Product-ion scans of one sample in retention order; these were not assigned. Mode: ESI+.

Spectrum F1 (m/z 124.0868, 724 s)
	123.0500: 2
	123.0912: 13
	123.8827: 2
	123.9622: 2
	124.0380: 12
	124.0868: 100

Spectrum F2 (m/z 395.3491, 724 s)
	115.9668: 12
	150.9743: 7
	179.0117: 4
	179.1074: 9
	184.0745: 6
	211.1513: 9
	224.1725: 12
	264.2731: 12
	276.0985: 13
	288.1445: 12
	321.7148: 13
	339.1252: 7
	357.2045: 7
	362.2830: 9
	378.3829: 7
	379.3084: 11
	383.2354: 10
	392.7224: 8
	393.3093: 12
	395.3488: 100

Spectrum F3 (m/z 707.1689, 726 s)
	184.0719: 2
	209.0085: 1
	226.0091: 1
	226.0470: 1
	287.0071: 1
	298.0794: 1
	299.0616: 2
	301.0603: 1
	302.1463: 1
	356.0685: 2
	357.0678: 1
	360.0347: 1
	361.0201: 1
	371.0958: 2
	373.1010: 1
	397.3538: 1
	431.0911: 1
	445.1189: 1
	446.1209: 1
	447.1167: 1
	447.2870: 1
	464.2978: 1
	478.2246: 1
	524.3416: 1
	665.4707: 1
	692.3972: 1
	703.5332: 1
	703.5761: 1
	703.7507: 1
	704.5140: 1
	705.3329: 1
	705.4271: 1
	705.5050: 2
	705.5547: 2
	707.1683: 100

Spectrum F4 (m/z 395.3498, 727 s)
	226.9493: 10
	238.0532: 5
	279.2089: 5
	296.8742: 5
	307.1467: 6
	344.2267: 6
	345.1290: 8
	345.2356: 8
	373.2353: 6
	374.0875: 9
	379.3544: 4
	393.2098: 11
	393.2506: 9
	393.2886: 15
	395.3480: 100

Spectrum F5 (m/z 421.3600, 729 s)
	97.1006: 7
	127.1482: 9
	133.1035: 9
	149.0192: 5
	182.9414: 7
	213.0933: 7
	233.0273: 11
	275.1666: 4
	280.0599: 16
	403.2291: 8
	405.1445: 9
	419.2684: 9
	419.3743: 9
	421.3658: 100

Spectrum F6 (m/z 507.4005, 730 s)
	130.9992: 6
	149.1267: 5
	183.0246: 3
	193.0108: 3
	206.1707: 4
	215.1072: 3
	221.1559: 3
	245.1605: 8
	256.2658: 5
	275.0097: 5
	284.3006: 4
	324.3211: 8
	337.2902: 4
	338.1302: 4
	344.2070: 3
	345.2613: 4
	370.3301: 3
	447.4415: 5
	461.9447: 3
	468.2668: 2
	495.8420: 4
	498.6528: 4
	504.2139: 3
	504.3712: 7
	504.6880: 3
	505.2712: 4
	505.3887: 76
	505.5152: 4
	505.6673: 4
	507.4007: 100

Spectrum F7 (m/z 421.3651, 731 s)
	125.0987: 5
	127.1439: 4
	183.0473: 5
	189.1711: 4
	213.1105: 4
	253.0769: 6
	294.1730: 12
	321.0799: 6
	337.7971: 3
	376.4250: 6
	381.3189: 5
	389.1994: 3
	393.2118: 3
	400.3241: 6
	405.3385: 4
	419.1339: 4
	419.3510: 4
	421.3655: 100

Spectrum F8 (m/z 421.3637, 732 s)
	111.0913: 5
	173.9857: 4
	193.0300: 3
	209.1543: 4
	211.0377: 4
	216.9197: 5
	225.1889: 2
	226.8508: 3
	227.1955: 6
	239.0609: 4
	286.8150: 5
	321.1455: 6
	333.7911: 4
	352.7968: 2
	403.0205: 7
	419.1995: 2
	421.3640: 100

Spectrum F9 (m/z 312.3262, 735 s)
	88.0727: 7
	133.9303: 7
	166.1605: 8
	172.1471: 7
	199.9122: 12
	201.0068: 6
	242.8465: 7
	265.2549: 11
	271.0202: 8
	281.0423: 4
	312.3288: 100

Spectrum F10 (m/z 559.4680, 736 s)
	101.0682: 5
	113.0010: 5
	123.0842: 5
	125.1332: 5
	127.1134: 5
	132.0880: 5
	165.9944: 5
	177.0613: 5
	180.1456: 4
	189.1669: 12
	191.1799: 5
	198.1505: 7
	265.2145: 5
	266.8779: 5
	275.2010: 5
	287.2463: 7
	299.1110: 5
	305.2521: 5
	319.2623: 5
	363.2978: 6
	373.0889: 7
	395.3587: 5
	421.3625: 10
	426.2214: 7
	429.3730: 5
	458.7057: 5
	461.3402: 6
	475.3773: 10
	523.4367: 7
	541.4370: 4
	541.5198: 4
	543.5062: 6
	557.3583: 4
	557.4273: 21
	557.4659: 38
	559.4688: 100

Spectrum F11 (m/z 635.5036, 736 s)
	107.0824: 7
	125.0759: 6
	134.1059: 6
	163.1194: 9
	171.0693: 7
	185.0114: 8
	235.1531: 7
	267.1301: 6
	268.3003: 7
	279.2270: 10
	307.2275: 7
	313.2003: 10
	324.2040: 9
	330.2539: 13
	330.2827: 8
	356.2619: 6
	395.3499: 7
	413.3788: 6
	452.3333: 6
	461.6783: 6
	464.9017: 8
	506.4243: 6
	541.4655: 7
	549.1965: 6
	581.4496: 9
	586.4630: 7
	603.4310: 12
	603.4880: 6
	609.7236: 7
	610.3950: 7
	632.4798: 12
	632.5286: 7
	633.1426: 40
	633.4161: 17
	633.5094: 25
	635.4944: 100

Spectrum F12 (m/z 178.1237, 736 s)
	91.0528: 7
	114.9579: 7
	119.0437: 20
	156.1403: 5
	178.1234: 100

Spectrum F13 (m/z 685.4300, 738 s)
	81.0295: 5
	108.0815: 4
	109.1008: 7
	117.0930: 4
	118.0767: 4
	137.1086: 3
	192.1457: 4
	215.1496: 6
	216.1431: 4
	272.1627: 5
	278.2248: 4
	287.8888: 4
	288.2892: 4
	302.7077: 5
	331.2041: 4
	370.1340: 4
	396.9264: 4
	422.3995: 4
	434.3021: 4
	515.3792: 12
	524.3159: 6
	547.4916: 6
	548.4797: 4
	589.8595: 5
	641.4273: 6
	650.4467: 3
	657.4779: 4
	669.5348: 6
	671.4684: 4
	671.5414: 5
	682.3954: 5
	682.5266: 5
	683.3944: 6
	683.4807: 5
	683.5532: 8
	685.4352: 100

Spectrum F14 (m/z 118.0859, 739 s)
	99.5125: 8
	112.9557: 7
	118.0881: 100

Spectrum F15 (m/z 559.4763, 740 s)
	135.1199: 9
	137.1346: 11
	145.1003: 13
	189.1666: 13
	230.2655: 11
	233.1806: 13
	245.0738: 10
	261.2235: 9
	265.2262: 9
	273.2242: 7
	279.2232: 10
	283.2490: 9
	284.8098: 12
	315.2611: 12
	344.7282: 7
	345.1729: 11
	362.3136: 8
	385.2658: 7
	389.3409: 11
	394.3254: 9
	398.3604: 12
	431.3445: 13
	462.4016: 11
	465.3434: 13
	485.2165: 12
	485.3664: 9
	498.1340: 7
	499.2849: 12
	503.4017: 11
	524.4586: 20
	531.3691: 7
	543.4924: 7
	544.4509: 9
	557.4054: 53
	557.4496: 87
	559.4716: 100

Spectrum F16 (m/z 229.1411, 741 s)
	90.9767: 14
	118.9673: 11
	142.9899: 7
	145.9547: 8
	147.0967: 18
	184.8890: 22
	189.1126: 8
	227.1487: 10
	229.1419: 100

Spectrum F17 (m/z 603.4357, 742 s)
	117.0904: 8
	123.1127: 9
	135.1031: 7
	159.0381: 7
	165.1207: 6
	189.1612: 11
	245.1916: 6
	277.2128: 8
	305.8779: 7
	311.3004: 9
	322.1833: 7
	324.2000: 30
	325.2180: 10
	330.2898: 6
	339.0793: 6
	348.2539: 7
	363.3198: 7
	370.1925: 6
	380.2460: 7
	390.9343: 7
	411.2002: 8
	423.0154: 6
	438.3507: 6
	448.2325: 10
	484.0802: 7
	489.3941: 14
	551.8890: 7
	567.4651: 6
	587.5073: 9
	599.3983: 8
	600.4658: 28
	600.5767: 7
	601.0592: 7
	601.4821: 83
	601.5521: 8
	603.4373: 100

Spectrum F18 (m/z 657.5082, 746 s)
	101.0687: 4
	109.1024: 7
	117.0924: 4
	148.0053: 5
	151.0755: 3
	162.9136: 4
	194.1223: 5
	198.1143: 4
	211.0715: 3
	235.1284: 5
	240.0585: 4
	247.8190: 7
	318.2042: 4
	329.2693: 3
	347.2552: 3
	355.2327: 3
	378.3405: 4
	380.2429: 4
	429.2745: 3
	438.2790: 5
	445.3625: 4
	483.3563: 3
	487.3722: 4
	488.7581: 4
	517.3782: 21
	518.4103: 8
	528.4783: 4
	590.4204: 4
	599.5117: 6
	599.6846: 5
	613.7614: 5
	626.3288: 4
	638.5389: 4
	654.4522: 8
	655.5267: 69
	657.5139: 100

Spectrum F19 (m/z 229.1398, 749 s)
	119.9741: 7
	122.0681: 9
	132.0587: 9
	133.9907: 8
	149.0753: 7
	168.0745: 9
	176.1479: 10
	186.9587: 5
	190.8992: 9
	229.1415: 100

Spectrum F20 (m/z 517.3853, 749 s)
	81.0694: 6
	83.0877: 6
	109.0961: 6
	197.1457: 13
	223.0622: 7
	238.1909: 6
	242.1627: 4
	257.2121: 5
	302.2234: 6
	305.2465: 8
	320.2763: 5
	329.1103: 5
	352.8989: 3
	363.1593: 5
	366.9095: 4
	369.1693: 8
	459.3297: 4
	495.2649: 5
	501.4467: 5
	514.2650: 5
	514.3099: 5
	514.3878: 5
	514.4191: 11
	515.3766: 15
	517.3825: 100

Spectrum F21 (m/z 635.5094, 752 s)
	121.0991: 7
	129.0674: 6
	148.0872: 6
	155.0016: 7
	173.1318: 8
	203.1336: 10
	232.9086: 9
	242.1636: 7
	263.2377: 12
	271.2881: 7
	272.1827: 9
	285.2533: 7
	293.2511: 13
	323.2602: 12
	328.2425: 26
	330.2451: 9
	355.2849: 7
	417.3759: 8
	488.4054: 7
	525.4675: 9
	526.4779: 11
	527.4762: 9
	543.4724: 11
	546.4982: 7
	573.5298: 6
	592.2985: 6
	603.4315: 13
	617.4874: 8
	632.1793: 9
	632.4099: 11
	632.4900: 22
	633.1499: 34
	633.4453: 26
	633.4986: 49
	633.5378: 34
	635.5017: 100

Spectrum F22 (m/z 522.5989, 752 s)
	121.1025: 2
	184.8871: 2
	205.1146: 2
	224.1029: 2
	239.0965: 4
	271.3181: 2
	273.9416: 2
	288.2742: 1
	301.2076: 4
	302.2245: 3
	303.2236: 2
	323.1483: 2
	341.1649: 2
	342.7757: 2
	355.1589: 2
	356.9966: 3
	406.8525: 2
	406.9426: 2
	419.3529: 2
	421.2976: 2
	423.3172: 1
	439.6896: 3
	446.4328: 3
	454.9922: 2
	477.1652: 1
	485.2760: 2
	508.4359: 2
	519.3648: 2
	519.4343: 3
	519.4968: 2
	520.3328: 3
	520.3643: 3
	520.4081: 9
	520.4796: 4
	520.5534: 1
	522.5942: 100

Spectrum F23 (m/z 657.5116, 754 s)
	97.0780: 4
	162.1372: 4
	184.9874: 4
	259.1665: 3
	273.1829: 3
	283.1957: 5
	297.7198: 6
	307.1000: 3
	325.2193: 3
	327.8262: 3
	346.2632: 4
	351.2257: 3
	357.9065: 4
	375.2559: 5
	431.3732: 4
	447.2796: 4
	447.8138: 5
	468.0652: 4
	474.3083: 5
	510.3325: 5
	517.3723: 8
	518.3953: 3
	528.0179: 4
	612.3340: 4
	616.4013: 3
	621.3881: 3
	636.4531: 4
	636.4962: 3
	638.4946: 3
	654.2548: 3
	654.4642: 5
	654.5207: 15
	655.5214: 32
	657.5040: 100

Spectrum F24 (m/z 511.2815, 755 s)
	95.0844: 4
	102.1226: 4
	109.1002: 4
	142.9374: 100
	160.9482: 19
	264.2726: 8
	284.2645: 4
	314.0710: 4
	479.3194: 4
	490.4706: 5
	508.5480: 29
	509.5458: 3
	509.5920: 7
	511.2844: 30

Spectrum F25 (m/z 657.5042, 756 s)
	93.0716: 3
	101.0691: 3
	149.1322: 2
	157.1210: 2
	159.0254: 2
	227.1339: 2
	234.1770: 2
	237.1444: 3
	264.1707: 4
	291.1813: 2
	320.2199: 3
	349.2269: 3
	355.2622: 6
	403.2282: 2
	420.7870: 4
	474.3121: 2
	490.3542: 2
	517.3860: 3
	525.6840: 3
	528.2532: 3
	566.9858: 3
	573.5292: 2
	595.5496: 2
	610.5803: 2
	616.4050: 4
	623.4216: 5
	625.3928: 3
	626.4797: 3
	645.3131: 2
	654.4774: 10
	654.5122: 14
	654.7401: 3
	655.4250: 11
	655.4805: 15
	655.5256: 45
	657.5132: 100

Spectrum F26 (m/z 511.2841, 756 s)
	84.0842: 6
	105.0329: 7
	142.9087: 4
	142.9375: 100
	144.9310: 5
	160.9472: 13
	192.1098: 6
	221.1520: 4
	265.2654: 6
	267.1199: 6
	324.8223: 6
	424.8269: 5
	428.8058: 6
	444.8153: 5
	455.4458: 9
	467.2965: 6
	469.3287: 6
	493.4734: 8
	508.5406: 25
	508.5842: 12
	509.4176: 9
	509.5158: 4
	509.5657: 3
	509.5915: 4
	511.2811: 37

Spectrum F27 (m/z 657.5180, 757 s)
	79.0545: 3
	101.0690: 3
	108.0884: 13
	137.1044: 4
	184.0754: 3
	199.0758: 3
	223.0590: 3
	235.1286: 3
	276.1626: 4
	302.3271: 4
	303.0756: 3
	331.2554: 4
	332.2644: 3
	355.2592: 5
	356.2713: 4
	382.1985: 3
	384.1862: 4
	414.1917: 3
	447.9502: 6
	472.3460: 3
	517.3864: 3
	525.8547: 4
	526.3781: 5
	569.5027: 3
	580.4474: 5
	593.4885: 3
	594.9377: 5
	604.3972: 5
	608.6787: 3
	633.9635: 4
	649.3755: 3
	654.4998: 10
	654.6920: 3
	655.3731: 5
	655.5305: 45
	657.5159: 100

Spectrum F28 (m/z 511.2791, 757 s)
	142.9372: 100
	143.9366: 6
	147.0609: 5
	160.9418: 7
	206.0259: 7
	226.9501: 8
	284.8098: 9
	285.2036: 8
	327.1545: 8
	331.1429: 7
	339.2859: 5
	347.8104: 6
	363.7392: 11
	380.8184: 8
	402.7509: 7
	418.8434: 6
	469.3357: 5
	473.1064: 5
	474.9746: 8
	508.3763: 3
	508.5100: 13
	508.5597: 21
	509.3395: 7
	509.5450: 5
	509.5898: 20
	511.2791: 26

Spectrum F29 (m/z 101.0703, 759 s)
	98.0092: 10
	101.0710: 100

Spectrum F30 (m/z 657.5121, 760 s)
	127.1061: 3
	132.0983: 5
	133.0965: 3
	164.9196: 2
	191.1795: 3
	199.0714: 2
	212.2105: 3
	215.8235: 4
	246.8712: 3
	247.1193: 3
	264.2431: 3
	293.2933: 3
	321.0200: 5
	330.2223: 4
	339.3321: 3
	347.2048: 3
	359.2939: 2
	361.2664: 3
	431.3126: 3
	487.4238: 3
	511.2742: 3
	543.4464: 2
	556.4617: 3
	565.4434: 3
	567.4886: 3
	623.4605: 3
	636.5103: 3
	641.4436: 3
	654.3566: 4
	654.4444: 4
	654.4714: 5
	654.5157: 20
	655.3135: 3
	655.4494: 4
	655.5245: 29
	657.5060: 100

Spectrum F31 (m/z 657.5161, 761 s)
	137.0070: 4
	149.0965: 4
	201.1279: 3
	203.1778: 3
	204.1603: 5
	225.2253: 6
	237.1089: 3
	264.1355: 4
	265.2065: 3
	295.2037: 3
	329.2422: 3
	329.9984: 8
	338.1672: 4
	340.8700: 4
	351.2292: 6
	396.2223: 4
	408.2529: 4
	409.7697: 6
	429.2888: 5
	442.3074: 3
	453.3723: 3
	473.4078: 3
	509.2594: 4
	548.1714: 3
	557.4095: 3
	565.3766: 5
	585.5990: 4
	621.4302: 5
	641.5345: 5
	654.3117: 5
	654.4673: 6
	654.5117: 17
	654.8552: 3
	654.9307: 3
	655.5250: 42
	657.5131: 100

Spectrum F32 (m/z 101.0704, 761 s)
	98.0067: 5
	101.0705: 100

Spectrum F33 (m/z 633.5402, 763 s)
	103.0768: 3
	133.1021: 5
	135.1165: 3
	145.9380: 2
	237.2147: 2
	258.2238: 2
	275.9421: 4
	311.2400: 3
	312.9692: 3
	323.2592: 9
	330.2494: 2
	360.2545: 3
	373.2598: 3
	380.3032: 2
	405.3250: 2
	551.3856: 2
	571.7269: 2
	591.5430: 2
	612.4805: 2
	613.5106: 3
	614.5228: 3
	615.5248: 3
	618.4110: 2
	630.5173: 13
	631.4804: 17
	631.5208: 10
	631.9160: 4
	633.5402: 100

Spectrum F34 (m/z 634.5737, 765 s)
	131.0823: 2
	147.0810: 2
	175.1467: 2
	217.1820: 2
	222.8742: 2
	227.1004: 2
	235.1370: 2
	266.2847: 1
	269.0985: 2
	302.2578: 2
	309.2834: 2
	323.2548: 12
	331.2615: 2
	353.2505: 2
	356.2962: 2
	362.3069: 2
	403.7394: 2
	454.3959: 2
	505.0006: 2
	525.4634: 5
	543.4881: 4
	568.4963: 2
	586.6578: 1
	613.4371: 1
	616.4756: 2
	617.5538: 2
	625.8810: 3
	631.3967: 2
	631.4871: 10
	631.5391: 8
	632.3304: 2
	632.4435: 2
	632.5322: 4
	632.7603: 2
	634.5726: 100

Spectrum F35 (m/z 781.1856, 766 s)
	89.0590: 2
	161.9945: 2
	168.0955: 2
	184.0711: 3
	186.1262: 2
	224.0638: 2
	226.0500: 2
	241.1651: 2
	267.0815: 2
	338.3230: 2
	343.0126: 2
	356.0613: 2
	371.1035: 4
	372.0963: 3
	373.1050: 4
	427.7467: 2
	431.1098: 2
	440.3123: 2
	447.1353: 3
	595.2947: 2
	613.4936: 2
	616.3877: 2
	651.4949: 3
	703.3157: 2
	744.7028: 2
	773.9724: 2
	777.4286: 2
	777.5634: 3
	778.2371: 3
	778.4657: 2
	779.4299: 3
	781.1852: 100

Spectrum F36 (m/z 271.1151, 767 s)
	208.1005: 13
	212.0964: 7
	269.1401: 7
	271.1129: 100

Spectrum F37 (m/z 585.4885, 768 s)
	109.0963: 4
	119.0814: 4
	138.1362: 4
	161.1339: 5
	163.1336: 4
	164.1503: 5
	189.1674: 5
	193.1234: 4
	197.2309: 4
	235.1482: 4
	252.2298: 5
	262.2448: 6
	265.2170: 5
	267.8485: 5
	270.2467: 14
	279.2718: 4
	319.2653: 5
	320.3085: 6
	325.2152: 7
	335.2949: 4
	349.2951: 4
	471.3992: 6
	485.3545: 5
	524.8271: 4
	541.4820: 4
	542.3834: 8
	562.0180: 7
	564.5350: 21
	567.4745: 4
	582.3604: 4
	582.4656: 14
	582.5356: 19
	583.4044: 9
	583.4639: 47
	583.5295: 12
	585.4801: 100

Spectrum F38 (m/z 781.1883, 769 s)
	101.0692: 3
	164.9189: 3
	166.0549: 2
	184.0708: 6
	223.0785: 2
	253.1908: 2
	273.1868: 2
	286.8634: 2
	297.0902: 2
	323.1905: 2
	355.0625: 3
	356.0766: 2
	357.0667: 2
	361.0438: 2
	373.1127: 4
	387.2410: 2
	441.9646: 2
	445.1096: 4
	446.1068: 2
	502.4219: 2
	505.1003: 2
	642.4363: 2
	647.6870: 2
	655.4285: 2
	725.4478: 2
	725.8278: 4
	744.3142: 2
	744.6958: 2
	777.3298: 2
	777.5380: 3
	777.6288: 2
	777.9061: 2
	779.2220: 2
	779.5318: 3
	779.5704: 2
	781.1884: 100

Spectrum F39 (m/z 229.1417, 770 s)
	130.9731: 6
	144.9883: 7
	148.9968: 4
	163.9681: 11
	182.8931: 5
	186.9826: 11
	187.9833: 7
	197.1184: 6
	201.1339: 7
	229.1398: 100

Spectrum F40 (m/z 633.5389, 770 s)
	101.0720: 5
	111.1132: 4
	121.9042: 4
	165.1738: 4
	173.1323: 4
	214.1357: 5
	227.9382: 4
	260.1737: 5
	261.2180: 4
	261.2486: 5
	313.2085: 4
	320.2094: 4
	323.2508: 6
	329.2671: 4
	342.2037: 4
	379.8363: 4
	413.2090: 5
	418.3877: 5
	493.0401: 5
	525.4764: 10
	569.5052: 6
	589.5228: 4
	593.3846: 10
	595.0087: 6
	612.4962: 8
	613.5291: 5
	617.5470: 4
	618.6614: 4
	619.5246: 5
	630.3359: 7
	630.4405: 9
	630.5181: 51
	630.5967: 7
	631.4834: 25
	631.5159: 38
	633.5344: 100

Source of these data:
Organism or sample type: Mus musculus
Instrument: maXis
Run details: health: HCC; material: feces; treatment: high-fat diet; extract: ethanol-water (9:1); strain: C57Bl/6; time: 11 months; method: reverse phase C18, ESI positive, maXis Impact HD; antibiotics: none
Dataset: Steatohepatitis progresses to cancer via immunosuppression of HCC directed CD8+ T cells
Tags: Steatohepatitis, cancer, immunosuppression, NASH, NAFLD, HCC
